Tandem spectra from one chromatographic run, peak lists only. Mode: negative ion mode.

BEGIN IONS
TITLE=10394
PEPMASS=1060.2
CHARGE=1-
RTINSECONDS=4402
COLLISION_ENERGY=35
809.2 100
END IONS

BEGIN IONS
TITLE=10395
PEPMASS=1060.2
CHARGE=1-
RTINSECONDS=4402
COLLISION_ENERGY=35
809.3 100
810.3 44
END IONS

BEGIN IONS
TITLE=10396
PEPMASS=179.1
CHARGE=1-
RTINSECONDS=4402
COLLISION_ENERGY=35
80.2 4
87.0 9
88.9 20
96.8 23
106.8 26
108.2 9
118.8 28
123.1 27
135.2 14
137.0 8
139.1 5
143.1 100
151.0 55
159.2 5
161.1 49
164.1 10
179.3 9
END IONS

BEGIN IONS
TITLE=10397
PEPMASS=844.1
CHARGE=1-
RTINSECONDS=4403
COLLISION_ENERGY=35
593.1 100
END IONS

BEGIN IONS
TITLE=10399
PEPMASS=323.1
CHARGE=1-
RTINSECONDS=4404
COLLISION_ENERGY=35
101.0 24
113.0 27
119.0 7
125.0 10
131.0 6
143.0 22
161.0 100
178.9 11
197.1 5
203.1 14
221.0 25
233.1 77
235.0 7
251.2 4
275.0 9
277.2 6
293.2 6
305.2 49
END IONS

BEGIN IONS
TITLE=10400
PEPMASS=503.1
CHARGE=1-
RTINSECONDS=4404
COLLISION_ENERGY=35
161.1 8
179.0 26
221.0 7
251.2 100
281.0 7
323.3 31
341.1 9
380.4 6
439.4 5
440.5 28
441.5 12
454.8 7
456.3 27
457.2 19
459.2 5
467.1 6
484.4 70
485.3 11
END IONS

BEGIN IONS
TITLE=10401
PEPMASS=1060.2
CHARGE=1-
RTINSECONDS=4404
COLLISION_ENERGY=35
809.2 100
END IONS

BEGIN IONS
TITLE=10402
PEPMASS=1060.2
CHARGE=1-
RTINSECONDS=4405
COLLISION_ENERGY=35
809.2 100
810.3 59
END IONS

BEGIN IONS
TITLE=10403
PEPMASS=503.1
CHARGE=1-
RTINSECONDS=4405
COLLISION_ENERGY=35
161.0 16
179.0 13
221.0 19
229.1 11
251.1 83
252.2 100
323.3 59
324.3 15
385.6 12
441.5 67
442.3 26
457.8 32
459.3 11
475.1 11
476.4 10
485.6 53
486.6 13
487.7 12
END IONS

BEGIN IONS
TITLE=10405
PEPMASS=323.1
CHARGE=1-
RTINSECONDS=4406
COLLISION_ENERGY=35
100.9 17
112.9 28
119.0 7
125.0 8
142.9 20
160.9 100
179.0 16
203.1 8
221.1 15
233.0 75
235.2 6
274.9 8
279.2 5
293.1 6
305.1 38
END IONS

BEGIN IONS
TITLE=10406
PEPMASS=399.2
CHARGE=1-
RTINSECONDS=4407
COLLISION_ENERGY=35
311.4 9
327.3 8
337.3 100
355.4 47
END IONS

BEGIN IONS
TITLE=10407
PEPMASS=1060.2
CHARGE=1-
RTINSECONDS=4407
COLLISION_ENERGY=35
809.2 100
END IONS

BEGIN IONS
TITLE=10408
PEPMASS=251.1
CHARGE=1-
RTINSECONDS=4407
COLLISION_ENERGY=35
149.0 4
150.0 8
180.1 8
181.0 8
192.9 5
196.2 6
206.3 4
207.9 100
209.1 59
210.1 20
222.5 7
223.3 59
224.2 56
225.1 16
235.2 23
237.1 9
238.6 4
END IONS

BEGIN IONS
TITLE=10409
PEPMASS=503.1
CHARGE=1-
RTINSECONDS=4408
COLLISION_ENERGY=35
161.1 17
179.0 15
251.1 100
252.3 48
323.2 58
341.3 26
421.7 14
423.4 32
433.5 17
441.8 23
446.1 11
457.2 58
460.3 27
473.5 13
485.3 46
486.2 20
487.5 22
488.9 12
END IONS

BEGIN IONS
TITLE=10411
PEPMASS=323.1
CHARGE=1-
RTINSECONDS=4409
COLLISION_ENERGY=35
100.9 17
113.0 21
125.1 6
130.9 4
143.0 24
160.4 7
161.0 100
167.0 4
179.0 21
203.1 16
221.0 13
233.1 79
235.2 6
275.2 7
279.1 6
305.2 44
END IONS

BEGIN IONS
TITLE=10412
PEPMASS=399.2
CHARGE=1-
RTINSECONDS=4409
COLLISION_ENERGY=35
311.4 13
327.3 7
337.3 100
355.3 46
END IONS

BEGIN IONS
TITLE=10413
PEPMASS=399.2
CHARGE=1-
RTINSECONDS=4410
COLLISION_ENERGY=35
312.4 7
328.4 8
337.3 29
338.3 100
355.2 12
356.2 53
END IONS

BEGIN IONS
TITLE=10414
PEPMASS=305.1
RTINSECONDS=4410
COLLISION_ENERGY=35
113.1 5
125.0 5
127.0 6
143.0 21
215.1 6
245.1 7
261.2 7
263.1 8
286.2 100
287.3 56
END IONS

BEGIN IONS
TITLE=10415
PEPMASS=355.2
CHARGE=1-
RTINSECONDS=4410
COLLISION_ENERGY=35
311.3 100
337.4 7
END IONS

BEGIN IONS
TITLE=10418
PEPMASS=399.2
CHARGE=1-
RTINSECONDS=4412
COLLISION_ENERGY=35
311.3 11
327.4 7
337.3 100
355.3 49
END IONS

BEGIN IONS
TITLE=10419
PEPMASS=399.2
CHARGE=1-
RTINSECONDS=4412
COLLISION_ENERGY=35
312.4 12
328.4 7
337.3 31
338.3 100
355.3 16
356.3 45
END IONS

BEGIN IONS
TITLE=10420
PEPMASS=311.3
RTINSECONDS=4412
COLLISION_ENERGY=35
183.0 53
184.0 9
237.2 9
249.2 5
265.3 100
267.2 9
293.3 43
311.2 9
END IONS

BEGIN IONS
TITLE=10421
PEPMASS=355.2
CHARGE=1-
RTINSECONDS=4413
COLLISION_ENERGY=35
311.3 100
337.2 5
END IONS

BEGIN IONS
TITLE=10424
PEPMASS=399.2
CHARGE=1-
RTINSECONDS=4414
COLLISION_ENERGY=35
311.3 9
312.3 12
327.3 5
328.4 9
337.3 59
338.3 100
355.3 28
356.4 58
END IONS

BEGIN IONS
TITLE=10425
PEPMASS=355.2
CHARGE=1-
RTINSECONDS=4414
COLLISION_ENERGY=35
311.3 100
337.2 6
END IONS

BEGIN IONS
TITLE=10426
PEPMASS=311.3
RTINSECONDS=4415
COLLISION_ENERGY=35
183.0 42
184.1 7
197.0 5
237.3 6
249.3 4
265.4 100
266.7 4
267.4 6
293.3 31
311.2 9
END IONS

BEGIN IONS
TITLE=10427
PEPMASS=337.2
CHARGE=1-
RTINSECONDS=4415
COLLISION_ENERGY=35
239.2 6
293.4 100
319.2 11
END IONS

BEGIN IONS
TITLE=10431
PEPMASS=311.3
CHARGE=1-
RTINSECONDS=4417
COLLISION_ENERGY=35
183.0 32
184.0 9
237.4 4
265.4 100
292.7 8
293.3 30
311.2 7
END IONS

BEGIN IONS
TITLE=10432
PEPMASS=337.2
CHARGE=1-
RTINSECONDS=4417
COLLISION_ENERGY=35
239.2 5
275.4 5
293.3 100
319.3 7
END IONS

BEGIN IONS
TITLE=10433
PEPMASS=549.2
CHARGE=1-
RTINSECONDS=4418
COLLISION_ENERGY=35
397.3 16
405.6 6
433.5 6
477.1 7
487.6 5
503.3 100
505.0 7
512.3 6
531.4 10
END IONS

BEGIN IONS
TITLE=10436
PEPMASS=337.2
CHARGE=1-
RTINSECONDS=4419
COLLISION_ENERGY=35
239.3 6
275.3 6
293.3 100
319.3 9
END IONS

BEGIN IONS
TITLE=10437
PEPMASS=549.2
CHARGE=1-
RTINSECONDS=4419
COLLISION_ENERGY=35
503.2 100
505.3 6
531.4 9
END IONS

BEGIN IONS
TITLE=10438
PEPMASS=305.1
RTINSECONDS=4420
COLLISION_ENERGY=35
112.9 7
125.0 7
143.1 12
215.1 7
245.1 10
263.1 8
286.2 100
287.2 48
288.1 4
END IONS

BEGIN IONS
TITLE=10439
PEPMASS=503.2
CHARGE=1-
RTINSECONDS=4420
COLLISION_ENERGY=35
178.8 32
251.5 27
263.0 17
322.9 95
340.9 33
383.4 30
413.2 25
454.4 60
456.4 12
457.3 25
459.3 47
472.4 100
473.4 32
479.3 17
484.4 49
485.2 53
485.9 17
488.2 13
END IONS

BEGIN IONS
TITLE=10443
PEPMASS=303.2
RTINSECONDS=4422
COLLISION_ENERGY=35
285.2 100
END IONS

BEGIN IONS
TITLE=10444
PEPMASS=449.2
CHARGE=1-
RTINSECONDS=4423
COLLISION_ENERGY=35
133.0 7
161.0 100
287.2 14
299.3 4
431.4 26
END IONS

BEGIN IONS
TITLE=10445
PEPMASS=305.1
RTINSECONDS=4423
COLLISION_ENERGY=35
113.0 4
125.0 4
127.0 6
143.0 15
161.0 7
215.1 6
261.2 7
263.2 6
286.3 100
287.3 38
END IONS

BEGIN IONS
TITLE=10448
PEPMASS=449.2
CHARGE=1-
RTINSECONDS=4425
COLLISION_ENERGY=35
133.0 7
160.9 100
287.3 9
403.2 5
431.4 16
END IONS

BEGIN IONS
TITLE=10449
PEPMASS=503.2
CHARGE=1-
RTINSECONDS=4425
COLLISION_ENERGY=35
161.0 26
179.0 29
221.1 17
251.1 16
322.7 8
323.3 100
340.3 9
341.4 16
431.4 14
440.6 10
454.4 32
456.7 17
457.4 22
459.3 14
472.4 59
479.4 12
484.3 12
485.5 36
END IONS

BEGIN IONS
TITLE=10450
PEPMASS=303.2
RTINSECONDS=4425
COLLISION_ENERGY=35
285.2 100
END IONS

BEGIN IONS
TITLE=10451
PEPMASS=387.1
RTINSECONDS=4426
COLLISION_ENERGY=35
310.4 8
311.2 9
341.1 100
343.1 7
353.3 5
368.3 4
369.2 34
371.2 6
END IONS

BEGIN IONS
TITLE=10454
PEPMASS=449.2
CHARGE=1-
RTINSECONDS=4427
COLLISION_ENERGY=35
132.9 8
160.9 100
287.4 10
405.1 4
431.3 18
END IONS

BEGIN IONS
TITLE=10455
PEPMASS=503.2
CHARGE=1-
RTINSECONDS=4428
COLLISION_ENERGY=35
161.1 58
178.9 26
221.1 14
251.2 19
262.9 18
280.7 10
323.1 93
341.1 28
413.3 17
442.4 16
443.2 18
454.6 24
457.3 72
458.7 15
472.4 100
473.3 41
484.4 44
485.5 41
END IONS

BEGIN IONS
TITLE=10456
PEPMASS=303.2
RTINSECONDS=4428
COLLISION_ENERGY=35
285.2 100
END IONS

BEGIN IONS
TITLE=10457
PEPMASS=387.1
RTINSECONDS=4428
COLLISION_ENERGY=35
309.8 5
325.2 5
341.1 100
341.9 7
343.1 11
345.5 4
351.1 8
359.3 5
365.4 5
367.0 7
368.6 8
369.2 28
370.3 5
END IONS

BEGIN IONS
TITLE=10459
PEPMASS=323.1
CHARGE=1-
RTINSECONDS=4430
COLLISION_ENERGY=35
100.9 27
112.9 32
119.0 4
130.9 5
143.0 25
160.9 100
179.0 18
203.1 12
221.0 19
233.0 86
235.1 9
275.1 7
277.1 7
305.1 44
END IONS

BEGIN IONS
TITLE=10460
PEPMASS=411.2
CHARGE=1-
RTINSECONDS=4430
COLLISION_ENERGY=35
323.3 10
339.3 6
349.4 100
365.2 11
367.3 51
END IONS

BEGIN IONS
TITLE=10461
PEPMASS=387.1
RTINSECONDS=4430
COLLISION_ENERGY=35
303.1 5
310.4 5
341.1 100
342.9 6
351.3 6
359.4 4
368.5 14
369.2 22
371.5 5
END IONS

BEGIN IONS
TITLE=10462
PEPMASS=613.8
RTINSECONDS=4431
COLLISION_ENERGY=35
221.2 35
302.8 28
319.1 33
322.5 63
357.2 51
358.8 36
439.5 97
452.4 71
456.3 30
466.0 27
553.3 32
567.4 100
569.2 80
570.2 27
577.4 60
593.3 28
595.2 48
596.4 39
END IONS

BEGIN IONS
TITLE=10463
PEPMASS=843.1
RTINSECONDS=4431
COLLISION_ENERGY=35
300.9 33
412.4 29
495.4 37
645.2 89
666.6 48
756.3 100
770.5 26
779.4 69
784.5 15
788.7 26
799.3 86
820.5 33
822.3 32
824.0 30
825.3 34
END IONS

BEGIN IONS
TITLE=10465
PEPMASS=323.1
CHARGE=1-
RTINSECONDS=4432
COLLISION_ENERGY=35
101.0 21
113.0 29
118.9 7
125.0 6
131.0 6
143.0 20
161.0 100
167.1 6
179.0 14
203.0 12
221.1 15
233.1 85
235.1 12
275.1 7
277.2 7
279.3 5
293.1 5
305.2 50
END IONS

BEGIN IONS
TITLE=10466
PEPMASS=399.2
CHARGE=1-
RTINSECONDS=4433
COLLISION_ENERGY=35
311.4 11
327.3 8
337.3 100
355.4 52
END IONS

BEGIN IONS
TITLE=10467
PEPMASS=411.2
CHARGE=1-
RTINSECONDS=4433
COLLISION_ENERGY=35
305.4 8
323.5 16
339.4 8
349.3 100
365.3 9
367.3 58
END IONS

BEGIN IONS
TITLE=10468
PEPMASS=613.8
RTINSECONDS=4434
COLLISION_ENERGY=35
209.0 20
271.2 39
287.5 25
311.4 28
327.4 24
335.5 23
359.4 43
426.2 21
476.2 22
497.2 46
500.9 44
523.2 32
552.8 31
567.7 28
570.4 100
574.1 21
577.5 28
595.2 33
END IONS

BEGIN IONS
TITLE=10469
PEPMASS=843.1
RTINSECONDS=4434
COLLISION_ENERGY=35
339.2 38
371.6 13
395.5 11
459.5 25
481.3 11
611.4 10
644.3 24
665.9 19
689.1 42
705.2 15
723.1 20
760.2 14
779.1 36
796.8 16
799.8 33
820.7 100
824.2 51
END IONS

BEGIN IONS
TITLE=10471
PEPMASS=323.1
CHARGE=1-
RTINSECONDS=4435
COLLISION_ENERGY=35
101.0 17
113.0 34
119.0 7
124.9 8
131.0 5
142.9 25
161.0 100
173.0 5
179.0 18
203.2 10
215.1 5
221.1 16
233.0 76
235.1 13
277.2 6
279.2 11
293.1 7
305.1 54
END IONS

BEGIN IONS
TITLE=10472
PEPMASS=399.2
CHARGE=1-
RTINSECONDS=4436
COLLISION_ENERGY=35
311.3 13
327.4 9
337.3 100
355.3 55
END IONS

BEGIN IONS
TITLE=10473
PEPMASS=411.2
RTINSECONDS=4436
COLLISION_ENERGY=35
305.3 4
323.2 13
339.4 9
349.4 100
365.2 9
367.3 48
END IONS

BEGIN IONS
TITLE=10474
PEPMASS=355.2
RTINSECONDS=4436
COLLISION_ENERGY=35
311.3 100
337.3 15
END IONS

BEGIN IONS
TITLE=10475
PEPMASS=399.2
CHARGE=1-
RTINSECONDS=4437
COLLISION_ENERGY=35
294.3 6
312.4 6
328.3 8
337.7 26
338.3 100
355.5 18
356.4 34
END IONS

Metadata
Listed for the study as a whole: food metagenome, blank sample
Mass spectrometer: LTQ-FT (Thermo Fisher Scientific)
This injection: organism: food metagenome; food: Honey
Study: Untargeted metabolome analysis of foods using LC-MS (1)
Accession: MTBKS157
